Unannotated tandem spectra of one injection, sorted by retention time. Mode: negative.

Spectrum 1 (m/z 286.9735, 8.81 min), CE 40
59.0140	0.241
63.0308	0.048
72.0779	0.040
201.0724	0.280
202.0788	1.000
203.0870	0.952
204.9712	0.070

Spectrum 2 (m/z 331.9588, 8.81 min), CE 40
61.9884	1.000
143.9922	0.130
201.0718	0.291
202.0788	0.819
203.0872	0.681
249.9566	0.083

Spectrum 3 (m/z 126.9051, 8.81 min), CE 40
59.0138	0.021
61.9885	0.084
87.0965	0.016
126.9051	1.000

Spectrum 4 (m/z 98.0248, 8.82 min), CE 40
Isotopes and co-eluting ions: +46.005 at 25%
52.7243	0.054
55.6412	0.053
65.2219	0.059
75.4185	0.054
95.4226	0.062
98.0248	1.000

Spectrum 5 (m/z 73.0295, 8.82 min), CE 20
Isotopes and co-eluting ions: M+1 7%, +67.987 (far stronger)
57.9935	1.000

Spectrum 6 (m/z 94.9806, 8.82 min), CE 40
56.9432	0.063
76.9701	1.000
94.9806	0.795

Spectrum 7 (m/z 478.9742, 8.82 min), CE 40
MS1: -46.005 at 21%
61.9884	0.108
201.0713	0.418
202.0788	1.000
203.0868	0.909
332.0627	0.042
386.8563	0.041
478.9761	0.048

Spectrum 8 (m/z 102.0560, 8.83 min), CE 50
58.6483	0.309
61.9885	1.000
76.9048	0.298

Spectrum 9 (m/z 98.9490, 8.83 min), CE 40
59.0140	0.267
98.9492	1.000

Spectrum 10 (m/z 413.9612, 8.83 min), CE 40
61.9883	0.366
201.0717	0.236
202.0788	1.000
203.0869	0.972
249.9560	0.053

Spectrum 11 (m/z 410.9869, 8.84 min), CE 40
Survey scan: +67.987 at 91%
59.0138	0.211
141.0171	0.153
201.0706	0.409
202.0788	1.000
203.0869	0.951
246.9813	0.208
266.2788	0.041
328.9833	0.050

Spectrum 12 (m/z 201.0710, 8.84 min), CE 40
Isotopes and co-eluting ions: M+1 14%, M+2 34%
57.0700	0.098
59.0140	0.814
116.9295	0.100
166.8190	0.089
176.8793	0.098
183.9969	0.096
201.0723	1.000

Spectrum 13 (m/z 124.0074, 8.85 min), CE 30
79.9573	0.237
124.0070	1.000

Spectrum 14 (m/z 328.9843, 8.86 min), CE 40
59.0139	0.312
141.0170	0.146
201.0709	0.250
202.0788	1.000
202.9778	0.041
203.0871	0.845
246.9819	0.151

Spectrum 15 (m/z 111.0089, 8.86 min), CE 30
55.2113	0.485
59.1307	0.437
61.6015	0.492
61.9884	0.956
88.2760	0.534
111.0099	1.000

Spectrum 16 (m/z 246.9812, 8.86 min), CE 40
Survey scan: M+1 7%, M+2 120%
59.0138	0.634
105.0617	0.041
141.0172	0.191
201.0715	0.325
202.0788	1.000
203.0868	0.839

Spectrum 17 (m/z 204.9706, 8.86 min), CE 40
53.9468	0.041
59.0139	0.396
61.9884	0.206
119.9471	0.053
201.0713	0.376
202.0788	0.975
203.0866	1.000

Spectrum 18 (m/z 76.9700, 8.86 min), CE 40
51.8738	0.148
76.9702	1.000

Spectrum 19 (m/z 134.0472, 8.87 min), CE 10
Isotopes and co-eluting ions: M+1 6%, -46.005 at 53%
107.0243	0.017
134.0471	1.000

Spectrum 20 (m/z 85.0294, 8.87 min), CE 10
57.9934	0.452
85.0295	1.000

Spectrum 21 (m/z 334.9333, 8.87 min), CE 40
61.9884	0.506
78.0578	0.042
146.9662	0.322
201.0714	0.317
202.0788	1.000
203.0874	0.959

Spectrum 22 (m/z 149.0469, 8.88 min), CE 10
51.9075	0.185
61.9883	1.000
63.9927	0.965
118.9816	0.192
120.0320	0.189
149.0473	0.668

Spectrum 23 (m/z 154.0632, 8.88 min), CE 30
50.0455	0.992
65.0458	0.891
137.1099	1.000
145.8756	0.943

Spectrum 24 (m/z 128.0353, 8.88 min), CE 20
111.2214	0.026
128.0355	1.000

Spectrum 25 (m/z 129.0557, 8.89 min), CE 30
50.1853	0.772
53.1780	1.000
116.1638	0.823
129.0563	0.962

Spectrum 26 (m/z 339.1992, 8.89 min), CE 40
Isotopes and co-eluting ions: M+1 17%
164.8467	0.040
183.0128	0.345
184.0191	0.043
201.0712	0.369
202.0788	0.929
203.0872	1.000
339.1998	0.762

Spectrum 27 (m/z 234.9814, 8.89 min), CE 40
59.0142	0.098
168.9888	0.191
201.0719	0.353
202.0788	0.872
203.0873	1.000
210.0295	0.044
234.9822	0.119

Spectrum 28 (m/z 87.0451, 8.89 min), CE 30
73.6384	0.205
87.0453	1.000

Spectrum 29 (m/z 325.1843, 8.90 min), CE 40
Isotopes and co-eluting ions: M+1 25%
121.0119	0.040
183.0121	0.328
201.0717	0.263
201.9529	0.041
202.0565	0.047
202.0788	1.000
203.0870	0.941
220.9211	0.041
325.1853	0.627

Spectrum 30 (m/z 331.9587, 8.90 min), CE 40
61.9884	0.889
143.9917	0.098
201.0711	0.268
202.0788	0.858
203.0869	1.000
249.9572	0.111

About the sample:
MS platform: Thermo Orbitrap Exploris 120
Study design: Intestinal epithelial cell-specific TIGAR knockout mice were compared with floxed control mice to test whether accumulation of 6-phosphogluconate and lactate seen in TIGAR-knockout cells is conserved in vivo. Colon tissue from three mice per genotype was analysed by untargeted metabolomics.
Sample: method: QC scan range m/z 70-1050; run type: pooled QC; chromatography: HILIC; Atlantis Premier BEH Z-HILIC Column (2.1 × 100 mm, 1.7 μm); material: Colon
Title: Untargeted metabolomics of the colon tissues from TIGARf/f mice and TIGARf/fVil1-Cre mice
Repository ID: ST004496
